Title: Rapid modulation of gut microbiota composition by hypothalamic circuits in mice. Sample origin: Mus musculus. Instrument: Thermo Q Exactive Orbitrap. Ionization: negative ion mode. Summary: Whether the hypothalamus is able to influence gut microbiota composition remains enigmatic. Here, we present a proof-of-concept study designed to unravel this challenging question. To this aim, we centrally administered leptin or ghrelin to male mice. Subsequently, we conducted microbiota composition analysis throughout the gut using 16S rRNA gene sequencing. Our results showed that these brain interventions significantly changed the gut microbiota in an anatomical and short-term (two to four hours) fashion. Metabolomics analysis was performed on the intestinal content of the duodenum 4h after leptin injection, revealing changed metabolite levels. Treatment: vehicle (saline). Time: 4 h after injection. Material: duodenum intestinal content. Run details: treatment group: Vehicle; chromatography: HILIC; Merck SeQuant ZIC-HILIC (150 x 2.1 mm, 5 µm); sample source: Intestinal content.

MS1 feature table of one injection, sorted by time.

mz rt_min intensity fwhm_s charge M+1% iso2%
153.0204 3.13 3.7e5 13 - - -
229.0063 3.13 2.0e5 104 - - -
91.0145 3.13 5.9e4 33 - - -
224.8039 3.19 1.6e5 16 - - -
303.0834 3.19 1.3e5 29 - - -
226.8016 3.19 1.3e5 16 - - -
136.0164 3.19 3.8e4 33 - - -
223.0649 3.24 1.1e5 16 - - -
128.0705 3.30 7.4e5 13 - - -
527.2676 3.30 6.9e5 10 - - -
261.0072 3.30 6.5e5 13 - - -
124.5756 3.30 5.2e5 13 - - -
183.0070 3.30 3.3e5 23 - - -
200.0571 3.30 3.2e5 13 - - -
167.0359 3.30 3.2e5 16 - - -
364.1801 3.30 3.0e5 10 - - -
334.1330 3.30 2.3e5 13 - - -
128.3212 3.30 1.9e5 10 - - -
100.0049 3.30 1.4e5 16 - - -
84.9912 3.30 1.1e5 85 - - -
91.9912 3.30 9.7e4 13 - - -
116.9299 3.30 6.6e4 19 - - -
218.9657 3.35 8.6e5 13 - - -
174.0240 3.35 7.4e5 13 - - -
133.0155 3.35 5.5e5 13 - - -
134.8959 3.35 4.1e5 19 - - -
296.9815 3.35 3.8e5 13 - - -
159.0310 3.35 3.8e5 16 - - -
247.0029 3.35 3.2e5 13 - - -
220.9629 3.35 3.2e5 16 - - -
130.9312 3.35 3.1e5 16 - - -
222.9923 3.35 2.9e5 13 - - -
273.0079 3.35 2.8e5 19 - - -
103.0083 3.35 2.7e5 13 - - -
154.9998 3.35 2.7e5 13 - - -
63.9926 3.35 2.3e5 10 - - -
723.4991 3.35 2.3e5 19 1 60 -
84.0096 3.35 2.3e5 13 - - -
529.2837 3.35 2.3e5 10 - - -
271.0044 3.35 2.3e5 13 - - -
177.0415 3.35 2.2e5 19 - - -
265.1477 3.35 2.2e5 13 - - -
484.2740 3.35 2.1e5 10 - - -
310.9317 3.35 2.0e5 16 - - -
325.1846 3.35 1.8e5 19 - - -
160.0626 3.35 1.7e5 13 - - -
126.0322 3.35 1.7e5 13 - - -
179.0393 3.35 1.6e5 23 - - -
225.0885 3.35 1.6e5 19 - - -
72.9932 3.35 1.6e5 16 - - -
167.0394 3.35 1.6e5 16 - - -
339.0548 3.35 1.6e5 10 - - -
88.9886 3.35 1.5e5 13 - - -
690.3195 3.35 1.5e5 13 - - -
107.9950 3.35 1.4e5 16 - - -
221.0129 3.35 1.3e5 16 - - -
82.9465 3.35 1.3e5 26 - - -
166.0155 3.35 1.3e5 26 - - -
339.2004 3.35 1.2e5 13 - - -
136.8928 3.35 1.2e5 16 - - -
556.3328 3.35 1.2e5 13 - - -
224.0240 3.35 1.1e5 13 - - -
116.9084 3.35 1.1e5 19 - - -
137.0256 3.35 1.1e5 19 - - -
156.0063 3.35 8.8e4 23 - - -
118.0172 3.35 8.0e4 160 - - -
157.0153 3.35 6.9e4 19 - - -
115.0413 3.35 4.6e4 49 - - -
115.9220 3.35 4.6e4 36 - - -
90.0284 3.40 4.7e5 65 - - -
218.0133 3.40 4.3e5 13 - - -
695.4687 3.40 3.6e5 23 1 55 -
231.9320 3.40 3.2e5 16 - - -
238.0216 3.40 2.9e5 16 - - -
349.0027 3.40 2.7e5 13 - - -
241.0124 3.40 2.4e5 13 - - -
174.0781 3.40 2.3e5 16 - - -
233.0128 3.40 2.2e5 19 - - -
96.0099 3.40 2.2e5 39 - - -
393.1957 3.40 1.7e5 13 - - -
444.2070 3.40 1.7e5 13 - - -
187.0427 3.40 1.6e5 29 - - -
174.0417 3.40 1.6e5 33 - - -
122.9771 3.40 1.5e5 16 - - -
302.1356 3.40 1.5e5 16 - - -
163.0623 3.40 1.4e5 10 - - -
262.0679 3.40 1.3e5 10 - - -
127.0162 3.40 1.1e5 26 - - -
308.1538 3.40 1.1e5 20 - - -
138.9720 3.40 1.1e5 16 - - -
110.0008 3.40 9.8e4 29 - - -
175.0620 3.40 7.5e4 19 - - -
112.9911 3.40 7.5e4 52 - - -
181.0187 3.40 7.0e4 29 - - -
157.8730 3.40 6.8e4 39 - - -
114.9911 3.40 6.2e4 101 - - -
307.0855 3.40 5.8e4 39 - - -
163.0161 3.40 4.5e4 98 - - -
687.3562 3.45 5.8e5 13 - - -
467.1922 3.45 4.9e5 13 - - -
697.4835 3.45 1.8e5 23 - - -
170.0471 3.45 1.5e5 13 - - -
207.0153 3.45 1.3e5 26 - - -
162.8404 3.45 7.2e4 13 - - -
137.0368 3.45 6.7e4 26 - - -
221.0671 3.45 6.1e4 20 - - -
243.0092 3.45 6.0e4 13 - - -
103.0410 3.45 5.4e4 75 - - -
132.8691 3.51 8.5e5 19 - - -
187.0201 3.51 6.6e5 16 - - -
182.9823 3.51 3.8e5 82 - - -
251.0522 3.51 3.6e5 16 - - -
144.0677 3.51 3.3e5 16 - - -
239.0774 3.51 3.3e5 10 - - -
203.9978 3.51 3.3e5 20 - - -
700.5028 3.51 1.7e5 46 - - -
116.0366 3.51 1.7e5 20 - - -
247.0630 3.51 1.2e5 23 - - -
399.1663 3.51 8.5e4 13 - - -
263.0385 3.51 8.4e4 10 - - -
190.0188 3.51 8.3e4 16 - - -
301.0162 3.51 5.6e4 20 - - -
153.0317 3.51 5.5e4 26 - - -
125.0005 3.51 5.3e4 13 - - -
166.0519 3.51 5.0e4 29 - - -
131.0361 3.56 2.6e5 42 - - -
293.1241 3.56 2.4e5 13 - - -
203.0567 3.56 1.8e5 16 - - -
113.0257 3.56 9.7e4 36 - - -
717.4731 3.56 5.8e4 26 - - -
109.0420 3.56 4.9e4 124 - - -
122.0260 3.56 3.9e4 36 - - -
91.0222 3.56 3.3e4 23 - - -
351.0693 3.62 3.9e5 16 - - -
169.0516 3.62 3.7e5 32 - - -
210.0263 3.62 3.4e5 13 - - -
297.1193 3.62 2.8e5 13 - - -
356.1201 3.62 1.1e5 13 - - -
61.9900 3.62 1.1e5 16 - - -
167.0029 3.62 7.9e4 20 - - -
698.4862 3.62 7.3e4 26 - - -
414.0653 3.62 6.6e4 13 - - -
131.0726 3.62 6.4e4 88 - - -
121.0307 3.62 6.2e4 20 - - -
237.0728 3.62 5.6e4 13 - - -
161.0112 3.62 4.4e4 20 - - -
90.9912 3.62 4.2e4 193 - - -
85.0299 3.62 4.0e4 13 - - -
436.1687 3.62 3.8e4 13 - - -
115.0161 3.62 3.8e4 20 - - -
115.0220 3.62 3.6e4 13 - - -
128.0115 3.62 3.4e4 23 - - -
89.0475 3.62 3.1e4 26 - - -
134.8663 3.67 6.4e5 43 - - -
130.0521 3.67 5.2e5 36 1 8 -
699.4992 3.67 3.8e5 45 - - -
136.8643 3.67 3.1e5 39 - - -
124.9852 3.67 2.4e5 13 - - -
63.9925 3.67 2.0e5 16 - - -
237.0367 3.67 1.6e5 23 - - -
155.8753 3.67 1.3e5 42 - - -
204.9819 3.67 1.1e5 20 - - -
268.0307 3.67 1.1e5 23 - - -
166.0003 3.67 1.0e5 16 - - -
62.9853 3.67 9.4e4 20 - - -
330.0246 3.67 8.9e4 13 - - -
204.0885 3.67 7.6e4 20 - - -
485.1656 3.67 7.3e4 16 - - -
138.8614 3.67 6.6e4 26 - - -
187.8617 3.67 6.4e4 16 - - -
163.9093 3.67 5.3e4 16 - - -
286.0413 3.67 4.6e4 13 - - -
156.0675 3.67 3.9e4 39 - - -
164.0478 3.67 3.8e4 39 - - -
90.9919 3.67 3.4e4 36 - - -
182.0312 3.67 3.0e4 13 - - -
671.4661 3.73 5.1e5 39 1 44 10
265.0674 3.73 4.4e5 13 - - -
232.0651 3.73 4.2e5 16 - - -
142.0517 3.73 3.9e5 13 - - -
150.0363 3.73 3.0e5 20 - - -
88.0410 3.73 2.9e5 13 - - -
280.0784 3.73 2.8e5 13 - - -
217.0835 3.73 1.5e5 16 - - -
248.0778 3.73 1.3e5 13 - - -
148.0251 3.73 1.1e5 13 - - -
367.0933 3.73 9.6e4 13 - - -
762.4962 3.73 8.4e4 13 - - -
734.4633 3.73 8.4e4 16 - - -
236.0053 3.73 8.2e4 26 - - -
431.2150 3.73 6.5e4 13 - - -
192.0343 3.73 5.5e4 13 - - -
189.8587 3.73 5.0e4 13 - - -
365.1324 3.73 5.0e4 13 - - -
246.0982 3.73 4.9e4 20 - - -
250.0754 3.73 4.5e4 16 - - -
246.9410 3.73 4.4e4 13 - - -
176.0034 3.73 4.4e4 33 - - -
146.0372 3.73 4.0e4 29 - - -
158.0468 3.73 3.7e4 33 - - -
333.0286 3.78 2.8e5 23 1 18 -
249.0365 3.78 2.5e5 13 - - -
291.0180 3.78 9.6e4 20 - - -
701.5073 3.78 4.8e4 29 - - -
129.0318 3.78 3.5e4 20 - - -
154.0270 3.78 3.2e4 29 - - -
327.2334 3.78 2.8e4 46 - - -
186.0417 3.84 3.5e5 13 - - -
231.0448 3.84 1.1e5 13 - - -
145.0153 3.84 1.0e5 23 - - -
182.9753 3.84 7.0e4 88 - - -
393.0650 3.84 5.6e4 20 - - -
132.9930 3.89 7.7e5 56 - - -
477.1040 3.89 3.1e5 16 - - -
283.0821 3.89 2.7e5 16 - - -
198.0416 3.89 1.5e5 16 - - -
685.3407 3.89 1.2e5 16 - - -
135.0212 3.89 4.6e4 81 - - -
403.3064 3.89 2.7e4 29 - - -
90.9806 3.94 1.3e5 36 - - -
91.9909 3.94 1.3e5 16 - - -
497.9862 3.94 4.4e4 26 - - -
244.9855 3.94 4.3e4 75 - - -
136.0163 3.94 3.2e4 39 - - -
228.8998 3.94 3.2e4 36 - - -
194.9976 4.00 6.4e5 20 1 5 -
124.5756 4.00 2.2e5 36 - - -
498.3389 4.00 2.1e5 26 - - -
499.3305 4.00 1.3e5 29 - - -
397.0967 4.00 5.6e4 16 - - -
280.2362 4.00 2.9e4 26 - - -
501.2868 4.05 5.9e5 36 1 25 -
498.3494 4.05 9.2e4 16 - - -
124.8263 4.05 6.7e4 29 - - -
313.0865 4.05 5.8e4 20 - - -
497.9930 4.05 5.1e4 29 - - -
277.5072 4.05 4.8e4 42 - - -
467.3017 4.05 4.1e4 193 - - -
151.0081 4.05 3.4e4 13 - - -
70.9484 4.05 3.3e4 33 - - -
327.2546 4.05 2.5e4 39 - - -
484.2737 4.11 2.7e5 26 1 30 -
218.9973 4.11 2.3e5 16 - - -
221.0129 4.11 1.6e5 20 - - -
498.5835 4.11 5.1e4 36 - - -
229.0878 4.11 4.0e4 62 - - -
176.0573 4.16 6.4e5 16 - - -
297.1191 4.16 1.4e5 16 - - -
329.0306 4.16 1.3e5 20 - - -
512.3196 4.16 9.4e4 13 - - -
183.0552 4.16 6.8e4 235 - - -
171.0786 4.16 5.0e4 56 - - -
239.0522 4.16 4.9e4 16 - - -
221.0671 4.16 4.5e4 20 - - -
226.0033 4.22 1.3e5 16 - - -
128.0704 4.22 1.3e5 20 - - -
303.0180 4.22 1.1e5 13 - - -
194.9896 4.22 4.0e4 65 - - -
192.0678 4.22 3.1e4 55 - - -
128.3213 4.22 3.0e4 13 - - -
401.2914 4.22 2.8e4 56 - - -
163.0081 4.27 2.6e5 13 1 14 -
758.3933 4.27 5.8e4 13 - - -
79.9567 4.27 4.8e4 29 - - -
744.4111 4.27 4.3e4 13 - - -
515.2667 4.33 6.0e5 20 1 32 -
716.3816 4.33 2.3e5 13 - - -
556.3316 4.33 1.9e5 16 - - -
91.9907 4.33 1.3e5 20 - - -
245.1143 4.33 9.9e4 30 - - -
316.9974 4.33 6.7e4 30 - - -
313.2386 4.33 4.7e4 33 - - -
545.2778 4.33 4.5e4 39 - - -
128.9303 4.33 2.2e4 26 - - -
494.2578 4.38 8.2e5 16 1 28 -
280.0785 4.38 3.6e5 16 - - -
494.3118 4.38 2.6e5 23 1 26 -
528.2624 4.38 2.2e5 23 1 32 -
259.0933 4.38 1.7e5 16 - - -
187.0257 4.38 1.5e5 13 - - -
208.0291 4.38 1.4e5 16 - - -
115.0162 4.38 1.2e5 13 - - -
769.5043 4.38 1.1e5 26 1 55 -
191.0572 4.38 9.8e4 26 - - -
255.0568 4.38 9.7e4 16 - - -
167.0360 4.38 7.4e4 20 - - -
148.0251 4.38 3.1e4 36 - - -
400.2792 4.38 3.0e4 33 - - -
188.0108 4.38 2.4e4 23 - - -
218.0674 4.44 6.3e5 13 - - -
302.0661 4.44 6.2e5 13 - - -
773.5366 4.44 4.4e5 20 1 49 -
182.9817 4.44 3.5e5 72 - - -
253.0600 4.44 3.1e5 16 - - -
182.9980 4.44 3.0e5 111 - - -
329.0852 4.44 2.8e5 13 - - -
229.0064 4.44 2.0e5 85 - - -
775.5501 4.44 2.0e5 23 1 37 -
304.0632 4.44 1.8e5 13 - - -
144.9246 4.44 1.8e5 196 - - -
160.0447 4.44 1.6e5 23 - - -
351.1160 4.44 1.5e5 19 - - -
173.0575 4.44 1.3e5 23 - - -
186.0781 4.44 1.0e5 20 - - -
771.5211 4.44 8.8e4 16 1 46 -
364.1285 4.44 8.3e4 10 - - -
140.0114 4.44 8.2e4 26 - - -
511.2554 4.44 8.0e4 23 - - -
150.9926 4.44 7.5e4 104 - - -
328.1515 4.44 7.4e4 13 - - -
112.9912 4.44 7.3e4 88 - - -
138.0399 4.44 7.0e4 20 - - -
179.0359 4.44 5.6e4 46 - - -
151.9999 4.44 5.1e4 127 - - -
188.9505 4.44 4.6e4 46 - - -
380.1746 4.44 4.4e4 26 - - -
127.9405 4.44 4.1e4 65 - - -
154.0270 4.44 3.9e4 49 - - -
161.0830 4.44 3.9e4 39 - - -
157.0517 4.44 3.4e4 32 - - -
173.0470 4.44 3.4e4 36 - - -
63.7467 4.44 3.3e4 13 - - -
123.0213 4.44 3.0e4 29 - - -
279.9954 4.49 6.9e5 19 1 9 -
745.5033 4.49 6.8e5 23 1 41 -
554.3164 4.49 5.1e5 23 1 32 -
220.9766 4.49 2.9e5 16 - - -
288.1199 4.49 2.3e5 19 - - -
156.9645 4.49 1.4e5 16 - - -
324.0968 4.49 1.2e5 26 - - -
251.0595 4.49 9.5e4 20 - - -
351.1294 4.49 9.2e4 13 - - -
377.1095 4.49 8.7e4 16 - - -
229.0098 4.49 8.3e4 114 - - -
84.9436 4.49 5.4e4 56 - - -
152.9875 4.49 4.5e4 39 - - -
330.0243 4.49 4.5e4 46 - - -
158.0470 4.49 4.1e4 16 - - -
169.0153 4.49 3.5e4 23 - - -
178.0269 4.49 3.0e4 23 - - -
171.0090 4.54 4.8e5 16 - - -
173.0059 4.54 1.4e5 13 - - -
191.0027 4.54 1.3e5 23 - - -
143.0361 4.54 6.3e4 29 - - -
203.0199 4.54 5.7e4 16 - - -
198.0273 4.54 5.6e4 19 - - -
83.0602 4.54 3.5e4 19 - - -
176.0292 4.54 3.3e4 19 - - -
180.9822 4.60 5.3e5 19 - - -
136.0295 4.60 5.1e5 16 - - -
71.0139 4.60 2.7e5 16 - - -
226.0361 4.60 2.1e5 16 - - -
156.0314 4.60 2.0e5 16 - - -
439.1609 4.60 9.4e4 26 - - -
241.0471 4.60 9.0e4 16 - - -
195.0306 4.60 8.2e4 16 - - -
272.0231 4.60 8.2e4 19 - - -
165.0778 4.60 5.7e4 16 - - -
761.5364 4.60 5.4e4 16 - - -
123.0135 4.60 4.9e4 16 - - -
160.8982 4.60 3.9e4 59 - - -
305.0336 4.60 3.5e4 19 - - -
269.0876 4.60 3.3e4 29 - - -
403.1842 4.60 3.2e4 26 - - -
526.2477 4.60 3.0e4 13 - - -
453.3047 4.60 2.9e4 36 - - -
780.4590 4.60 2.9e4 23 - - -
179.0394 4.60 2.4e4 26 - - -
183.0115 4.60 2.2e4 32 - - -
119.0362 4.65 8.7e5 46 1 6 -
239.0775 4.65 5.5e5 16 - - -
182.9822 4.65 4.2e5 68 - - -
133.0519 4.65 3.4e5 49 - - -
263.0382 4.65 2.3e5 16 - - -
276.9888 4.65 1.9e5 13 - - -
130.9312 4.65 1.8e5 65 - - -
84.9912 4.65 9.6e4 65 - - -
278.9857 4.65 8.5e4 16 - - -
308.0812 4.65 7.9e4 19 - - -
112.9821 4.65 6.7e4 19 - - -
499.2731 4.65 6.6e4 26 - - -
204.0886 4.65 6.2e4 16 - - -
166.0520 4.65 6.0e4 46 - - -
125.0005 4.65 5.5e4 65 - - -
249.0616 4.65 4.9e4 13 - - -
194.1043 4.65 4.0e4 36 - - -
146.0372 4.65 3.5e4 62 - - -
165.0204 4.65 3.5e4 36 - - -
131.0362 4.71 6.4e5 19 1 7 -
132.0315 4.71 4.3e5 19 - - -
533.1653 4.71 2.6e5 23 1 33 -
113.0258 4.71 2.4e5 19 - - -
170.0249 4.71 1.7e5 16 - - -
180.0536 4.71 1.5e5 16 - - -
134.8960 4.71 1.2e5 39 - - -
183.0052 4.71 1.1e5 42 - - -
101.0255 4.71 9.3e4 32 - - -
135.0456 4.71 8.1e4 16 - - -
347.1352 4.71 7.2e4 19 - - -
296.0810 4.71 5.9e4 29 - - -
